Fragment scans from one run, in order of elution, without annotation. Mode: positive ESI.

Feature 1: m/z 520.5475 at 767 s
   mass/charge        rel_int
-----------------------------
       95.0245             20
       95.0928             18
      135.1265             17
      137.1421             17
      163.0652             19
      206.8546             20
      250.2670             18
      252.2857             98
      253.2892             55
      254.3030             26
      256.2853             53
      257.2859             23
      264.2881            999
      265.2906            214
      266.2934             28
      268.2761             21
      282.3006            150
      446.7665             16
      490.5303             23
      502.5487             27
      503.5517             23
      520.5529             39

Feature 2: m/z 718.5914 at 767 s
   mass/charge        rel_int
-----------------------------
       95.0932             47
      109.1077             32
      121.1105             44
      123.1257             40
      135.1265             51
      137.1418             32
      149.1430             22
      184.0871            342
      185.0876             22
      239.2539            110
      247.2597             37
      265.2701             90
      266.2728             24
      282.2988             42
      308.3185             47
      313.2967             56
      338.3022             20
      339.3145             48
      393.2687             21
      577.5622            999
      578.5652            454
      579.5660             99

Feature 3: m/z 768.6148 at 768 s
   mass/charge        rel_int
-----------------------------
      117.0790             18
      119.0933             32
      125.0093             31
      133.1101             26
      135.1255             19
      147.1271             19
      184.0871            999
      185.0906             57
      185.1446             19
      186.0911             20
      203.1944             56
      267.2866             24
      269.2468             21
      285.3049             17
      330.3028             39
      341.3295            237
      342.3343             50
      361.3002             18
      395.3471             20
      627.5802            475
      628.5829            244
      629.5844             70

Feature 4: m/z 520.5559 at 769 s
   mass/charge        rel_int
-----------------------------
      121.1094             11
      135.1264             13
      252.2895            118
      253.2925             29
      256.2839             10
      264.2914            999
      265.2942            195
      266.2976             24
      282.3028            135
      283.3063             33
      520.5517             21

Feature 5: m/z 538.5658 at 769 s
   mass/charge        rel_int
-----------------------------
      236.2575             11
      252.2907            193
      253.2935             31
      256.2854             29
      264.2934            999
      264.8235             24
      265.2952            324
      266.2977             25
      282.3040            259
      283.3068             49
      502.5406             11
      520.5534             35

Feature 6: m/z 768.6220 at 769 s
   mass/charge        rel_int
-----------------------------
      105.0791             22
      107.0957             23
      119.0968             35
      125.0104             22
      133.1129             27
      149.1434             24
      159.1295             18
      184.0887            999
      185.0911             36
      203.1975             82
      267.2931             35
      330.3090             51
      331.3106             20
      339.3167             18
      341.3339            282
      342.3381             81
      361.3019             19
      395.3527             20
      627.5878            473
      628.5908            252
      629.5925             55
      766.6292             20

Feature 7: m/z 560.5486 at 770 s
   mass/charge        rel_int
-----------------------------
      117.1125             24
      315.7033             17
      327.2256             18
      347.1131             18
      410.2832             21
      411.3872             23
      463.4323             13
      472.5317             15
      479.6754             18
      500.3739             17
      500.4228             26
      501.8112             21
      511.2421             15
      517.4409             20
      529.3972             21
      542.5358             15
      545.5589             16
      546.5716             15
      554.0374             27
      558.2048             27
      558.5435             21
      560.5488            999

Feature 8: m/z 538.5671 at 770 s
   mass/charge        rel_int
-----------------------------
      236.2578             28
      252.2911            275
      253.2939             49
      256.2858             32
      264.2946            999
      264.8242             43
      265.2957            466
      266.2983             34
      282.3043            371
      283.3069             63
      490.5402             12
      502.5421             18
      520.5537             52
      521.5572             14

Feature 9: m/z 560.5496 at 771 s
   mass/charge        rel_int
-----------------------------
      199.1678             22
      214.2674             22
      230.1870             25
      237.2464             18
      246.1964             25
      264.2896             38
      279.0654             19
      294.2328             16
      367.2640             27
      380.2299             17
      400.4903             22
      504.3179             16
      516.4386             19
      520.2175             18
      522.6415             37
      526.5616             19
      526.6437             19
      543.5375             19
      556.7556             16
      557.8350             19
      558.4126             21
      560.5482            999

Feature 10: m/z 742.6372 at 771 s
   mass/charge        rel_int
-----------------------------
       95.0947             17
      125.0101             27
      135.1309             20
      145.1156             22
      151.1591             23
      184.0894            999
      185.0916             75
      186.0930             21
      265.2776             54
      308.3236             19
      309.3270             23
      339.3164             37
      361.3043             19
      362.3113             23
      378.3080             17
      379.3069             20
      601.5635             18
      603.4661             17
      603.5856            333
      604.5894            138
      605.5903             27
      742.6390             70

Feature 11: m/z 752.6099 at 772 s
   mass/charge        rel_int
-----------------------------
       97.0723            184
      105.0789            180
      107.0935            230
      109.1074            272
      123.1243            169
      159.1316            327
      184.0856            163
      203.1976            195
      279.2909            189
      280.2860            198
      305.3090            338
      320.9891            165
      337.2982            163
      359.2880            151
      361.3028            999
      363.3151            812
      364.3208            496
      387.3198            454
      389.3332            391
      390.3031            259
      391.3029            193
      611.5800            198

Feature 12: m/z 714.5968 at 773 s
   mass/charge        rel_int
-----------------------------
       93.0221             44
       95.0940             81
      121.1103             79
      135.1268            137
      184.0872            264
      186.1011             52
      221.2465             55
      239.2576             67
      247.2566             61
      260.2341             47
      263.2555            119
      265.2681             88
      266.3237             51
      293.3108             72
      306.3026             51
      337.2968            421
      338.3050            143
      339.3135             92
      378.3035            135
      460.3187             75
      577.5626            999
      578.5792             78

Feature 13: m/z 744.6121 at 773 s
   mass/charge        rel_int
-----------------------------
       95.0921             20
      109.1093             36
      111.1245             30
      121.1094             39
      123.1263             19
      125.0080             22
      135.1279             71
      164.0208             19
      167.1597             19
      184.0872            999
      185.0905             74
      247.2611             28
      265.2722            129
      266.2744             21
      308.3169            128
      309.3251             20
      339.3160             45
      603.5812            759
      604.5852            299
      605.5872             60
      606.5899             19
      742.6329             47

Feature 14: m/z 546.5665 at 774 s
   mass/charge        rel_int
-----------------------------
      101.0789             77
      119.0949             57
      152.1689             54
      184.1001             56
      196.2174             66
      219.0760             48
      222.9532             57
      236.2534             58
      246.0696             57
      250.2718            175
      251.2700             55
      253.2844             53
      262.2729            999
      262.3102             76
      263.2762            320
      264.2889            190
      280.2867            107
      281.2857             86
      282.3002             59
      284.3183             50
      290.3086             57
      543.4290             51

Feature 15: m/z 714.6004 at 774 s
   mass/charge        rel_int
-----------------------------
       95.0927            102
       97.1097             75
      111.0883             71
      121.1123            110
      135.1287             99
      149.1486             68
      151.1603             76
      163.1568             89
      184.0872            413
      265.2796             69
      280.3238             88
      282.3025             97
      308.3251            103
      325.2973            179
      337.2999            682
      337.3792             68
      338.3015            198
      378.3058            200
      558.8684             66
      573.5546             68
      577.5621            999
      711.4948             78

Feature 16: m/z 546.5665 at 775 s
   mass/charge        rel_int
-----------------------------
       95.0908             58
      102.9643             83
      109.1074             72
      135.1270             61
      147.1279             61
      154.1911             61
      173.8228             64
      182.9341             59
      250.2753            177
      251.2759             84
      252.2877             82
      255.2748             56
      261.2325             81
      262.2731            999
      263.2784            216
      264.2904            509
      265.2908            150
      266.3076             57
      280.2828            251
      281.2930             55
      282.3044            131
      284.3163             85

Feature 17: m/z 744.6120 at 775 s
   mass/charge        rel_int
-----------------------------
       95.0901             28
       97.1072             35
      109.1089             37
      111.1239             25
      121.1090             33
      123.1249             52
      135.1274             39
      149.1432             46
      163.1640             32
      184.0870            999
      185.0903             69
      247.2609             53
      265.2723            146
      266.2760             40
      308.3187             54
      339.3154             56
      603.5819            943
      603.6777             31
      604.5827            424
      605.5865             94
      606.5838             32
      742.6259             54

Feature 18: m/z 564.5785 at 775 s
   mass/charge        rel_int
-----------------------------
       96.0885             11
      109.1075             17
      234.2392             15
      236.2583             12
      250.2716            130
      251.2749             13
      252.2861             77
      262.2733            999
      263.2768            160
      264.2888            506
      265.2915             90
      266.2968             17
      280.2848            178
      281.2888             47
      282.3003            116
      283.3059             14
      284.3184             24
      516.5555             10
      528.5557             19
      546.5616             44
      547.5704             24

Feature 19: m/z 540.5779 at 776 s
   mass/charge        rel_int
-----------------------------
       95.0927             42
      109.1104             39
      252.2901             31
      254.3048             70
      256.2836            536
      257.2871             95
      264.2889            440
      265.2941             80
      266.3049            460
      267.3080            122
      282.3022             59
      284.3174            904
      285.3200            214
      302.3293            138
      303.3305             47
      504.5530            115
      505.5539             33
      522.5653            999
      522.6295             39
      523.5683            355
      524.5737             75
      540.5768             42

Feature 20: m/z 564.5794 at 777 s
   mass/charge        rel_int
-----------------------------
       95.1045             15
      116.0816             16
      121.1102             24
      234.2392             20
      236.2549            100
      237.2588             17
      250.2736             41
      252.2894            117
      253.2906             31
      254.2674             18
      262.2743            481
      263.2780             83
      264.2894            999
      265.2924            172
      266.2944             42
      280.2860             75
      281.2873             42
      282.3004            174
      283.3036             36
      528.5579             34
      546.5659             64
      547.5692             34

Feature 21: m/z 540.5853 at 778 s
   mass/charge        rel_int
-----------------------------
       95.0947             19
      109.1113             34
      123.1277             25
      240.2902             21
      254.3076             84
      255.3113             18
      256.2867            589
      257.2903            111
      264.2917             33
      266.3087            546
      267.3116             97
      284.3208            835
      285.3239            171
      286.3274             17
      302.3322            102
      303.3363             26
      504.5584             74
      505.5612             31
      522.5724            999
      523.5751            323
      524.5773             60
      540.5828             43

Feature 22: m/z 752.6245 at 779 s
   mass/charge        rel_int
-----------------------------
      107.0970            345
      121.1159            168
      123.1281            156
      133.1193            156
      135.1286            214
      139.1138            150
      145.1161            260
      157.1047            147
      266.3141            156
      279.2921            206
      358.3398            152
      359.2912            172
      363.3198            330
      364.2910            337
      389.3396            999
      390.3113            226
      390.3451            320
      390.3859            181
      391.3399            363
      438.3340            318
      611.5866            216
      613.6093            131

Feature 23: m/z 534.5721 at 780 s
   mass/charge        rel_int
-----------------------------
      109.1206             92
      127.1235             97
      140.0556             97
      165.1433            104
      199.0758             94
      209.1028            102
      251.2258            118
      252.2901            164
      256.2932            177
      264.2914            441
      266.3101            199
      267.3112             94
      278.3082            999
      280.2900            145
      282.3068            244
      284.3235            107
      289.8077             97
      296.3246             91
      296.3553             96
      298.3285            105
      365.2492             96
      522.5682            199

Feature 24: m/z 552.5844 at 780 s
   mass/charge        rel_int
-----------------------------
       95.0939             21
      250.2759             52
      252.2925             35
      256.2866             28
      261.2862             23
      264.2918            271
      265.2980             81
      266.3088            128
      267.3160             22
      270.2997             17
      278.3095            999
      279.3123            261
      280.3177             18
      282.3060             54
      283.3069             20
      296.3202            165
      297.3261             30
      313.2073             16
      504.5643             21
      516.5649             20
      534.5752             42
      535.5826             25

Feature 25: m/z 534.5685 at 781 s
   mass/charge        rel_int
-----------------------------
       96.0884            116
      145.0745            116
      186.0645            116
      250.2780            152
      251.2778            102
      252.2898            188
      255.1749            130
      264.2895            999
      265.2964            131
      266.3010            202
      278.3058            570
      279.3100            137
      280.2848            112
      282.3017            235
      283.3071            151
      284.3161            112
      284.3563            112
      296.3124            151
      351.2696            109
      486.4253            103
      489.3012             96
      531.4399            203

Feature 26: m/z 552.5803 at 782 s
   mass/charge        rel_int
-----------------------------
      236.2563             23
      238.2734             21
      250.2730             87
      251.2737             22
      252.2897            160
      253.2955             29
      264.2908            999
      265.2950            194
      266.3044             58
      268.2835             16
      268.3113             15
      270.3012             28
      278.3075            428
      279.3105             75
      282.3029            172
      283.3050             49
      296.3181             63
      297.3236             34
      504.5579             19
      516.5557             23
      534.5687             39
      535.5753             19

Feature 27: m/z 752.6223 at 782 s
   mass/charge        rel_int
-----------------------------
      123.1274            106
      133.1149            115
      135.1304            107
      151.1612             96
      184.0930            107
      185.1523             96
      205.2161            114
      219.2303             97
      254.2010            101
      273.2409            104
      279.2844            166
      358.3366            200
      361.3058            149
      361.3481            182
      363.3165            127
      364.2832            104
      364.3156            149
      365.2996             96
      389.3376            999
      390.3406            452
      611.5854            255
      612.5894            136

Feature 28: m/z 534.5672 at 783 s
   mass/charge        rel_int
-----------------------------
      179.1123             34
      200.2506             34
      236.2576             72
      238.2783             36
      250.2710             86
      252.2892            303
      253.2929             43
      264.2892            999
      265.0833             31
      265.2925            228
      266.2991             44
      278.3052             85
      279.3061             63
      280.2864             36
      282.3017            295
      283.3032             75
      298.2988             31
      339.3297             34
      516.5549             34
      532.4264             38
      532.5390             34
      534.5679             62

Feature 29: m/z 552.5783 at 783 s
   mass/charge        rel_int
-----------------------------
      236.2549             17
      250.2721             85
      251.2753             15
      252.2882            142
      253.2921             18
      264.2899            999
      265.2927            209
      266.2965             27
      268.2853             21
      270.3017             14
      278.3061             74
      279.3083             15
      282.3015            153
      283.3046             26
      296.3175             13
      516.5524             14
      534.5670             34
      535.5717             21

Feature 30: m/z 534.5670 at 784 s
   mass/charge        rel_int
-----------------------------
       95.0947             36
      188.1600             36
      220.0923             31
      222.2356             31
      236.2589             54
      237.2575             37
      238.2732             43
      250.2726            119
      251.2733             49
      252.2869            185
      263.8741             30
      264.2893            999
      265.2939            148
      266.2987             57
      268.2896             46
      270.3023             33
      280.2845            111
      282.3012            234
      283.3104             42
      296.3314             40
      389.2376             31
      504.5639             47

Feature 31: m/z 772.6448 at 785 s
   mass/charge        rel_int
-----------------------------
      107.0917             88
      108.0959             74
      119.0950            244
      124.0261            112
      175.1596             76
      184.0865            999
      185.0855             89
      191.1906            101
      220.1601            105
      297.9486             86
      330.2982             74
      385.3568            101
      392.2318             88
      392.3184             74
      462.4587            122
      603.5852             74
      628.5991            158
      628.6727            103
      629.6133            131
      756.5789             77
      769.5435             84
      772.6384            108

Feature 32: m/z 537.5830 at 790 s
   mass/charge        rel_int
-----------------------------
      151.1548             13
      195.2075             14
      253.2933             13
      254.2672             15
      256.2928             13
      257.8062             12
      262.2844             15
      264.2916             90
      265.0183             14
      265.2923             14
      280.1734             13
      281.3207            161
      282.3051            999
      283.3078            181
      283.3448             14
      284.3143             19
      299.3338            174
      300.3283             51
      310.3402             25
      522.5648             14
      535.3701             45
      537.5879             24

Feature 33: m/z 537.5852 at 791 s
   mass/charge        rel_int
-----------------------------
       62.0901             17
      205.1782             19
      248.2642             19
      252.2914             24
      262.2756             22
      264.2928             59
      265.2982             22
      268.3282             17
      281.3221            153
      282.3052            999
      283.0666             18
      283.3089            297
      284.3131             24
      299.3348            188
      300.3359             41
      310.3419             23
      335.3622             20
      396.2715             17
      502.5467             34
      520.5505             22
      535.3716             51
      537.5874             57

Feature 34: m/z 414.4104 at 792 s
   mass/charge        rel_int
-----------------------------
       89.8701            128
       97.1092             96
      123.1263            102
      151.0897             94
      173.1344             88
      187.1552            100
      189.1375            107
      205.1497            150
      221.1527            100
      225.7884             88
      233.2904            113
      245.1419            121
      245.2010             92
      271.1773             90
      272.2225            100
      279.2633            155
      281.1400            104
      285.1406             88
      331.1997            109
      331.2251            102
      412.2139            104
      414.4118            999

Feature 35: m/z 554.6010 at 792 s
   mass/charge        rel_int
-----------------------------
       95.0970             80
      212.2658             77
      250.2697             69
      252.2895             70
      254.3105            140
      266.3079            529
      267.3100            142
      270.3047            610
      271.3041             85
      284.3194            850
      285.3257            161
      298.3340            169
      302.3339            194
      303.3352             76
      508.4862             71
      518.5801             99
      534.5738             84
      536.5896            999
      537.5944            376
      538.6021             72
      552.4061             96
      554.5964            123

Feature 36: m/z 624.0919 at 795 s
   mass/charge        rel_int
-----------------------------
      126.0042             17
      204.9946             19
      274.9553             20
      291.9693             15
      331.9840             21
      332.9702             27
      333.9727             16
      351.9919             35
      352.0392             16
      353.9861             19
      394.0070             34
      414.0149             36
      415.0060             18
      416.0147             29
      456.0326             27
      476.0346             40
      478.0356             55
      540.0533            170
      541.0580             30
      558.0650             55
      622.0872            999
      624.0962             50

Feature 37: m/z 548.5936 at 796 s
   mass/charge        rel_int
-----------------------------
       97.1136             48
      121.1079             44
      122.1121             45
      178.0610             48
      221.2542             46
      231.1406             51
      236.2573            103
      244.1573             45
      252.2937            208
      253.2918            107
      254.2774             46
      264.2943            999
      265.2365             57
      265.2976            163
      282.3058            174
      283.3075             86
      425.2484             43
      443.7781             54
      518.5836             43
      520.3460             52
      530.6005             47
      546.4233             46

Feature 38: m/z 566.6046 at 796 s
   mass/charge        rel_int
-----------------------------
      121.1104             15
      224.2580             11
      236.2604             90
      237.2639             12
      252.2927            125
      253.2959             23
      264.2949            999
      265.2975            240
      266.3004             20
      282.3062            211
      283.3082             42
      284.3223             21
      530.5782             15
      548.5932             48
      549.5978             15

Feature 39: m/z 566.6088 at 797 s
   mass/charge        rel_int
-----------------------------
      224.2594             19
      236.2614            148
      237.2646             33
      252.2945            142
      253.2965             34
      254.2749             31
      264.2962            999
      265.2990            225
      266.3011             24
      282.3084            191
      283.3116             50
      284.3232             26
      285.3260             11
      518.5836             18
      530.5818             22
      548.5970             37
      549.5956             16

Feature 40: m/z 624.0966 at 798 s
   mass/charge        rel_int
-----------------------------
      126.0028             18
      269.9576             20
      289.9722             24
      311.9759             23
      329.9922             20
      331.9840             25
      351.9948             27
      353.9977             19
      374.0042             17
      394.0138             18
      416.0175             32
      456.0327             24
      476.0413             40
      478.0411             67
      479.0363             30
      494.0685             30
      540.0616            127
      558.0771             47
      621.4781             17
      622.0936            999
      622.1785             38
      624.0981             46

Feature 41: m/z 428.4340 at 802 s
   mass/charge        rel_int
-----------------------------
       95.0955             39
      130.1744             39
      145.1090             44
      152.0948             39
      154.0131             45
      157.0052             59
      165.1067             42
      167.0522             39
      175.1514             47
      178.2033             56
      184.0973             48
      185.0319             50
      189.1127             44
      203.0509             63
      244.1937             41
      257.0674             42
      293.1453             59
      370.7580             44
      391.1296             52
      425.8387             42
      426.3516             40
      428.4339            999

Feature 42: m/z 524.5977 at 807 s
   mass/charge        rel_int
-----------------------------
      124.1385             43
      125.1409             36
      156.1003             34
      175.1283             34
      226.2763             61
      241.1630             34
      256.1637             36
      256.2906            313
      257.2913             70
      258.2903             32
      268.3293            999
      269.3304            273
      281.1314             38
      286.3419             66
      295.2055             36
      333.1871             32
      504.5575             50
      506.5887            148
      507.5862             65
      522.2722             30
      522.5720             32
      524.5957             30

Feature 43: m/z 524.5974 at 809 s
   mass/charge        rel_int
-----------------------------
       55.0359             48
       97.1111             48
      111.1299             59
      123.1354             69
      130.0641             72
      239.0781             46
      245.2121             59
      256.2910            312
      257.3033             90
      267.8051             52
      268.2802             53
      268.3299            999
      269.3312            256
      270.3360             50
      286.2651             50
      286.3443            106
      325.1241             50
      506.5862            198
      507.5896            154
      521.3430             59
      521.4202             55
      524.5919            114

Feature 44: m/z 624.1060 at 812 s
   mass/charge        rel_int
-----------------------------
      167.0355             34
      188.9803             26
      190.9970             29
      289.9781             79
      331.9914             38
      352.9853             27
      353.9934             32
      394.0078             66
      414.0183             60
      416.0215             33
      417.0215             26
      456.0404             41
      458.0388             64
      476.0466             53
      478.0406             79
      479.0550             27
      494.0601             33
      540.0707            129
      558.0786             71
      622.1008            999
      622.4806             29
      624.1079             27

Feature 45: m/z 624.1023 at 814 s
   mass/charge        rel_int
-----------------------------
      267.9760             27
      274.9650             30
      288.9654             28
      289.9722             33
      290.0546             28
      311.9807             25
      329.9994             31
      352.0101             29
      394.0250             54
      414.0187             42
      416.0226             51
      417.0201             33
      456.0421             29
      476.0474             41
      478.0410             91
      479.0382             40
      539.8690             28
      540.0668            221
      541.0758             33
      558.0817             72
      622.0995            999
      624.1075             74

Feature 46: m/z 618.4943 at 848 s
   mass/charge        rel_int
-----------------------------
      123.0238            279
      146.0127            279
      149.1109            288
      224.0147            246
      231.9989            242
      236.9636            260
      250.2858            242
      279.1812            242
      290.9682            237
      292.9545            246
      334.0075            302
      336.9896            246
      339.1497            279
      393.0952            311
      394.0132            362
      395.0163            270
      416.0286            572
      416.3277            265
      456.0482            330
      478.0531            785
      540.0690            999
      618.4892            274

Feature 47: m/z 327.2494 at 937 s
   mass/charge        rel_int
-----------------------------
       98.9722            175
      115.9706            203
      176.9955            119
      192.8837            151
      210.8983            132
      215.9059            261
      220.8812            239
      222.8809            192
      228.9097            138
      230.8828            123
      231.8797            229
      232.8807            140
      233.9218            173
      235.9068            129
      240.8874            160
      242.1094            144
      243.9004            147
      254.1863            125
      262.9055            117
      266.3040            117
      309.2244            179
      327.2493            999

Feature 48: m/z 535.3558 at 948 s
   mass/charge        rel_int
-----------------------------
      138.9241            182
      170.0763            119
      226.1089             95
      236.2546             97
      243.1390            134
      261.1502            121
      264.2882            145
      274.8263            145
      289.8252             87
      327.1736            153
      335.0735            124
      417.1414            124
      449.2500            108
      475.8563            103
      489.3277            145
      532.3415             97
      533.3210            134
      533.4199            148
      533.5071            121
      535.3544            999

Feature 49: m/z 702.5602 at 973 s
   mass/charge        rel_int
-----------------------------
      109.1040             51
      111.0839             59
      121.1029             58
      136.1248             50
      155.0135             48
      184.0778             84
      265.2606            107
      266.2906             75
      279.2753            151
      305.3020             56
      308.3039             65
      311.2687            127
      313.2826            232
      314.2882             50
      337.2795             93
      339.2982            999
      340.3033            352
      364.2716            314
      390.2897             62
      561.5394             90
      562.5424             57
      564.5632             50

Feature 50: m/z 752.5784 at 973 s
   mass/charge        rel_int
-----------------------------
      105.0727             52
      129.0573             47
      133.1058             78
      134.1076             49
      145.1020             51
      161.1364             53
      184.0767             54
      203.1849            143
      269.2333             99
      294.3214            187
      295.3319             52
      307.3095             99
      330.2868             67
      361.2835            999
      362.2854            278
      363.2946             75
      389.3138            149
      390.3219             55
      392.3034            282
      393.3005             50
      611.5538             57
      612.5547             67

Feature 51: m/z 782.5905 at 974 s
   mass/charge        rel_int
-----------------------------
      109.1039             17
      146.9862            999
      147.9886             26
      164.9955             15
      184.0787            224
      239.2433             16
      265.2596             30
      441.2499             31
      467.2680             36
      504.3552             22
      526.3401             20
      577.5347            272
      578.5387            130
      579.5466             20
      597.5029             15
      599.5184            495
      600.5212            187
      601.5239             34
      723.5141            451
      724.5179            199
      725.5206             49
      782.5903            700

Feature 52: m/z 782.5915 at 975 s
   mass/charge        rel_int
-----------------------------
      109.1043             13
      146.9863            999
      147.9885             21
      164.9978             18
      184.0782            190
      239.2441             22
      265.2594             45
      441.2495             34
      467.2676             31
      478.3414             10
      504.3612             14
      526.3402             18
      577.5352            293
      578.5391            123
      579.5390             29
      599.5184            441
      600.5208            196
      601.5251             43
      723.5143            409
      724.5166            170
      725.5179             46
      782.5900            589

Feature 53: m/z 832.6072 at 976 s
   mass/charge        rel_int
-----------------------------
      119.0881             37
      123.0874             34
      146.9852            567
      147.9881             35
      184.0777            501
      208.0022             46
      341.3137            138
      469.2806             44
      489.2496             46
      490.2564             34
      506.3767             47
      627.5552            220
      628.5529             88
      649.5342            999
      650.5375            476
      651.5447            110
      746.5052             44
      771.6357             37
      773.5295            508
      774.5335            293
      775.5375             61
      832.6058            676

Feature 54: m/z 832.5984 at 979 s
   mass/charge        rel_int
-----------------------------
      105.0724             83
      146.9843            630
      184.0764            999
      185.0808            118
      339.3023             58
      341.3115             63
      469.2817             69
      489.2544             81
      504.3583             84
      526.3341             45
      577.5242             66
      578.5402             52
      627.5416             76
      628.5577             54
      649.5289            787
      650.5308            374
      651.5316            227
      773.5248            470
      774.5268            169
      775.5210             55
      782.5768             47
      832.5964            627

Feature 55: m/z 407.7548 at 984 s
   mass/charge        rel_int
-----------------------------
      124.9995            599
      153.0196            215
      163.0145            999
      166.0629            182
      172.9917            184
      174.9918            169
      176.9831            198
      181.0285            235
      184.0749            310
      185.0112            393
      189.0047            170
      199.0009            186
      199.0226            258
      237.9925            200
      256.0008            190
      333.1512            224
      335.1668            750
      336.1848            249
      337.1841            769
      353.1785            215
      354.1910            185
      355.1917            884

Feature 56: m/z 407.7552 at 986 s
   mass/charge        rel_int
-----------------------------
      109.0988            195
      124.9994            606
      126.9856            217
      156.9814            177
      163.0155            862
      166.0614            191
      170.9975            191
      174.9914            259
      179.0506            175
      184.0746            250
      196.9282            287
      237.9923            375
      309.1512            182
      333.1514            273
      335.1666            999
      336.1788            286
      337.1827            704
      338.1819            208
      353.1780            298
      354.1874            226
      355.1927            740
      356.1991            261

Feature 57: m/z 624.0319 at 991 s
   mass/charge        rel_int
-----------------------------
      269.9362             10
      287.9476             11
      289.9421             14
      290.9264             12
      331.9561             23
      351.9587             16
      353.9554             10
      393.9697             46
      395.9656             12
      413.9760             29
      415.9705             25
      455.9864             28
      457.9825             13
      475.9924             47
      477.9897             58
      540.0062            141
      541.0111             31
      558.0149             42
      622.0291            999
      624.0323             39

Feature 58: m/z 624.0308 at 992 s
   mass/charge        rel_int
-----------------------------
      269.9370             11
      289.9427             15
      331.9530             21
      351.9571             13
      353.9549             12
      393.9693             43
      413.9761             20
      415.9701             21
      455.9867             26
      457.9819             14
      475.9920             26
      477.9892             58
      540.0051            133
      541.0040             16
      558.0159             45
      622.0287            999
      624.0319             26

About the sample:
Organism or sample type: Homo sapiens
Acquired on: maXis
Method: organic extract, maXis
Material: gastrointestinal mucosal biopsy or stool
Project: Human dataset
Keywords: Human, Gastrointestinal tract
